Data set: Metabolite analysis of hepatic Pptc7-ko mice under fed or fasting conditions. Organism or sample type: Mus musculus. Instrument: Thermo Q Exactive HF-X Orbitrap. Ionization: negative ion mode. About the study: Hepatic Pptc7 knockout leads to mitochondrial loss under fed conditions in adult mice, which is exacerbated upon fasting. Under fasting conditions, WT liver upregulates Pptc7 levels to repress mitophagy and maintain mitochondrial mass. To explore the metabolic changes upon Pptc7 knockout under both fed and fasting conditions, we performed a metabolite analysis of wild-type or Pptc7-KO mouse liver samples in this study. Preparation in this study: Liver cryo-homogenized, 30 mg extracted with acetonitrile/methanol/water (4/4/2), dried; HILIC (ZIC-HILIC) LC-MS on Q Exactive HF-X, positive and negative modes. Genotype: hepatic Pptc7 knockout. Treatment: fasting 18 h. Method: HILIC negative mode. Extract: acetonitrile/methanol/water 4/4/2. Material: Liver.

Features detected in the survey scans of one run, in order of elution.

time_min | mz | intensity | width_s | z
2.26 | 145.086 | 1.1e6 | 7 | -
2.26 | 386.078 | 1.1e6 | 15 | -
2.26 | 313.120 | 1.1e6 | 5 | -
2.26 | 738.509 | 1.0e6 | 11 | 1
2.26 | 295.888 | 9.7e5 | 9 | -
2.26 | 550.361 | 9.7e5 | 22 | 1
2.26 | 208.072 | 9.1e5 | 17 | -
2.26 | 485.283 | 9.0e5 | 63 | -
2.26 | 412.825 | 8.8e5 | 9 | 1
2.26 | 214.108 | 8.6e5 | 11 | -
2.26 | 83.024 | 8.0e5 | 37 | -
2.26 | 253.144 | 7.4e5 | 8 | -
2.26 | 346.063 | 7.3e5 | 7 | -
2.26 | 190.054 | 6.6e5 | 6 | -
2.26 | 210.931 | 6.4e5 | 15 | -
2.26 | 305.000 | 6.3e5 | 7 | -
2.26 | 253.217 | 6.1e5 | 10 | -
2.26 | 328.964 | 5.6e5 | 7 | -
2.26 | 104.017 | 5.5e5 | 7 | -
2.27 | 115.039 | 1.6e6 | 5 | -
2.27 | 632.772 | 7.0e5 | 8 | -
2.27 | 229.144 | 5.5e5 | 11 | -
2.28 | 274.166 | 3.5e6 | 4 | 1
2.28 | 85.003 | 2.1e6 | 42 | -
2.29 | 185.012 | 1.7e6 | 24 | -
2.29 | 279.233 | 1.1e6 | 46 | -
2.31 | 173.957 | 5.1e6 | 23 | -
2.31 | 332.884 | 1.7e6 | 37 | -
2.31 | 315.927 | 1.6e6 | 25 | -
2.31 | 155.946 | 1.1e6 | 19 | -
2.31 | 233.978 | 7.4e5 | 24 | -
2.31 | 234.976 | 6.7e5 | 18 | -
2.31 | 534.821 | 6.2e5 | 32 | -
2.31 | 475.854 | 5.5e5 | 11 | -
2.32 | 516.810 | 8.1e5 | 21 | -
2.32 | 126.904 | 5.8e5 | 66 | -
2.33 | 134.149 | 6.2e5 | 17 | -
2.33 | 172.810 | 6.0e5 | 16 | -
2.35 | 97.003 | 5.5e5 | 10 | -
2.36 | 180.033 | 3.8e6 | 19 | -
2.36 | 392.905 | 2.2e6 | 47 | -
2.36 | 107.035 | 1.9e6 | 14 | -
2.36 | 314.874 | 1.9e6 | 60 | -
2.36 | 140.009 | 1.5e6 | 11 | -
2.36 | 396.931 | 1.3e6 | 20 | 1
2.36 | 516.289 | 3.0e6 | 20 | -
2.36 | 414.887 | 1.7e6 | 24 | -
2.36 | 474.854 | 1.6e6 | 25 | -
2.36 | 336.910 | 1.4e6 | 23 | -
2.36 | 229.036 | 9.3e5 | 19 | -
2.36 | 330.902 | 7.0e5 | 14 | -
2.36 | 92.024 | 7.0e5 | 26 | -
2.37 | 135.043 | 2.4e6 | 23 | -
2.38 | 147.029 | 2.7e6 | 9 | -
2.39 | 254.907 | 1.5e6 | 57 | -
2.39 | 134.074 | 6.8e5 | 20 | -
2.40 | 310.099 | 7.2e5 | 22 | -
2.41 | 254.961 | 3.8e6 | 22 | -
2.41 | 167.979 | 9.8e5 | 12 | -
2.41 | 456.844 | 7.8e5 | 23 | 1
2.41 | 142.014 | 7.4e5 | 34 | -
2.41 | 134.076 | 6.3e5 | 11 | -
2.41 | 146.908 | 5.7e5 | 12 | -
2.42 | 135.970 | 3.2e6 | 254 | -
2.42 | 276.943 | 7.6e5 | 15 | -
2.42 | 336.964 | 6.5e5 | 17 | -
2.42 | 396.877 | 6.4e5 | 22 | -
2.42 | 195.087 | 5.8e5 | 21 | -
2.42 | 393.905 | 5.4e5 | 19 | -
2.44 | 114.935 | 1.3e6 | 15 | -
2.44 | 328.116 | 1.1e6 | 21 | -
2.44 | 408.059 | 7.6e5 | 23 | -
2.44 | 226.145 | 9.6e5 | 11 | -
2.44 | 594.788 | 7.7e5 | 24 | -
2.45 | 107.035 | 1.7e6 | 9 | -
2.49 | 384.153 | 4.5e6 | 10 | 1
2.49 | 596.289 | 1.8e6 | 17 | 1
2.49 | 228.160 | 9.4e5 | 12 | -
2.49 | 356.121 | 7.8e5 | 10 | -
2.49 | 312.095 | 7.6e5 | 21 | -
2.49 | 117.136 | 5.5e5 | 9 | -
2.50 | 134.019 | 7.0e5 | 18 | -
2.50 | 599.263 | 5.7e5 | 12 | -
2.51 | 91.029 | 9.7e5 | 6 | -
2.53 | 213.038 | 7.3e5 | 12 | -
2.54 | 84.950 | 2.8e6 | 38 | -
2.54 | 136.006 | 1.8e6 | 5 | -
2.54 | 116.972 | 8.0e5 | 15 | -
2.55 | 370.100 | 3.7e6 | 8 | 1
2.55 | 119.946 | 1.3e6 | 19 | -
2.55 | 123.901 | 6.4e5 | 43 | -
2.57 | 124.971 | 7.7e5 | 55 | -
2.58 | 99.008 | 2.9e6 | 7 | 1
2.58 | 91.029 | 9.9e5 | 34 | -
2.60 | 210.931 | 6.1e5 | 27 | -
2.61 | 208.934 | 1.4e6 | 25 | -
2.62 | 71.049 | 5.4e5 | 24 | -
2.63 | 79.956 | 8.1e5 | 104 | -
2.63 | 116.972 | 8.4e5 | 17 | -
2.63 | 146.850 | 6.4e5 | 25 | -
2.63 | 140.908 | 6.1e5 | 22 | -
2.63 | 154.876 | 5.8e5 | 25 | -
2.64 | 124.001 | 2.0e6 | 47 | -
2.64 | 213.043 | 6.2e5 | 23 | -
2.65 | 199.058 | 2.0e6 | 21 | 1
2.66 | 202.033 | 1.9e6 | 21 | 1
2.66 | 114.935 | 1.2e6 | 10 | -
2.70 | 118.058 | 3.5e6 | 28 | -
2.70 | 516.290 | 7.5e5 | 5 | -
2.71 | 361.202 | 2.4e6 | 17 | 1
2.71 | 186.113 | 1.1e6 | 10 | -
2.71 | 291.021 | 1.0e6 | 19 | -
2.71 | 285.207 | 8.3e5 | 13 | 1
2.71 | 500.268 | 5.8e5 | 24 | 1
2.76 | 358.918 | 1.1e6 | 19 | -
2.76 | 99.005 | 6.0e5 | 22 | -
2.77 | 244.897 | 6.5e5 | 19 | -
2.79 | 113.021 | 1.3e6 | 23 | -
2.82 | 122.021 | 1.2e6 | 26 | -
2.83 | 185.006 | 1.4e6 | 26 | -
2.83 | 187.981 | 7.4e5 | 27 | -
2.83 | 115.996 | 6.1e5 | 23 | -
2.84 | 198.991 | 6.7e5 | 24 | -
2.86 | 418.885 | 5.7e5 | 23 | -
2.87 | 276.969 | 2.5e6 | 25 | -
2.87 | 85.003 | 2.0e6 | 25 | -
2.87 | 267.160 | 1.2e6 | 18 | 1
2.87 | 228.997 | 9.0e5 | 18 | -
2.87 | 354.946 | 6.6e5 | 23 | -
2.96 | 594.273 | 1.1e6 | 33 | -
2.97 | 157.012 | 4.3e6 | 16 | -
2.97 | 134.046 | 2.5e6 | 5 | -
2.97 | 385.223 | 2.2e6 | 28 | -
2.97 | 261.024 | 1.4e6 | 14 | 1
2.97 | 343.027 | 6.5e5 | 10 | -
2.98 | 116.025 | 1.7e6 | 158 | -
2.98 | 134.929 | 1.3e6 | 8 | -
2.98 | 253.145 | 8.4e5 | 19 | 1
2.98 | 135.131 | 7.1e5 | 9 | -
2.98 | 200.129 | 3.4e6 | 31 | 1
3.05 | 134.046 | 2.2e6 | 7 | -
3.05 | 201.113 | 8.3e5 | 15 | -
3.05 | 369.055 | 5.7e5 | 13 | -
3.06 | 507.273 | 9.2e5 | 19 | -
3.09 | 256.977 | 5.7e5 | 18 | -
3.11 | 128.017 | 6.5e5 | 41 | -
3.12 | 91.029 | 9.0e5 | 3 | -
3.13 | 175.024 | 7.3e5 | 18 | -
3.13 | 390.946 | 6.0e5 | 23 | -
3.15 | 115.039 | 2.3e6 | 13 | -
3.15 | 135.060 | 7.3e5 | 16 | -
3.16 | 134.929 | 1.4e6 | 2 | -
3.16 | 371.208 | 1.1e6 | 29 | -
3.16 | 135.134 | 6.9e5 | 4 | -
3.16 | 135.130 | 6.5e5 | 3 | -
3.17 | 84.950 | 2.7e6 | 3 | -
3.17 | 91.029 | 1.0e6 | 2 | -
3.20 | 134.046 | 2.2e6 | 5 | -
3.20 | 124.001 | 1.8e6 | 12 | -
3.20 | 91.029 | 9.4e5 | 6 | -
3.21 | 92.024 | 4.8e6 | 21 | 1
3.21 | 293.052 | 4.8e6 | 20 | 1
3.21 | 217.034 | 4.4e6 | 23 | -
3.21 | 220.009 | 3.2e6 | 22 | -
3.21 | 299.037 | 1.2e6 | 22 | -
3.21 | 308.997 | 8.4e5 | 21 | -
3.22 | 82.029 | 1.1e6 | 16 | -
3.22 | 112.051 | 8.7e5 | 9 | -
3.23 | 136.028 | 2.3e6 | 22 | 1
3.23 | 255.160 | 6.4e5 | 19 | -
3.23 | 375.055 | 5.9e5 | 13 | -
3.24 | 401.083 | 3.7e6 | 14 | 1
3.24 | 483.086 | 1.5e6 | 13 | -
3.25 | 135.134 | 5.6e5 | 2 | -
3.27 | 361.126 | 8.5e5 | 29 | -
3.28 | 307.062 | 3.8e6 | 24 | -
3.30 | 84.950 | 2.8e6 | 10 | -
3.30 | 134.046 | 2.2e6 | 7 | -
3.31 | 111.019 | 3.8e6 | 28 | -
3.31 | 85.003 | 1.8e6 | 3 | -
3.31 | 116.025 | 1.7e6 | 35 | -
3.31 | 308.063 | 8.1e5 | 24 | -
3.31 | 462.956 | 7.3e5 | 10 | -
3.31 | 341.039 | 5.9e5 | 13 | -
3.32 | 487.132 | 4.1e6 | 9 | 1
3.32 | 279.039 | 3.5e6 | 28 | -
3.32 | 509.114 | 1.7e6 | 10 | -
3.32 | 303.029 | 1.3e6 | 15 | -
3.32 | 281.036 | 9.4e5 | 30 | -
3.32 | 333.094 | 9.2e5 | 20 | -
3.32 | 328.040 | 8.9e5 | 16 | -
3.32 | 458.984 | 8.6e5 | 11 | 1
3.32 | 347.048 | 8.6e5 | 24 | -
3.32 | 385.032 | 5.5e5 | 19 | -
3.33 | 152.035 | 1.5e6 | 20 | -
3.33 | 91.029 | 9.3e5 | 4 | -
3.34 | 200.056 | 2.3e6 | 19 | -
3.34 | 82.029 | 1.4e6 | 11 | -
3.36 | 134.046 | 2.2e6 | 4 | -
3.36 | 347.110 | 1.6e6 | 13 | 1
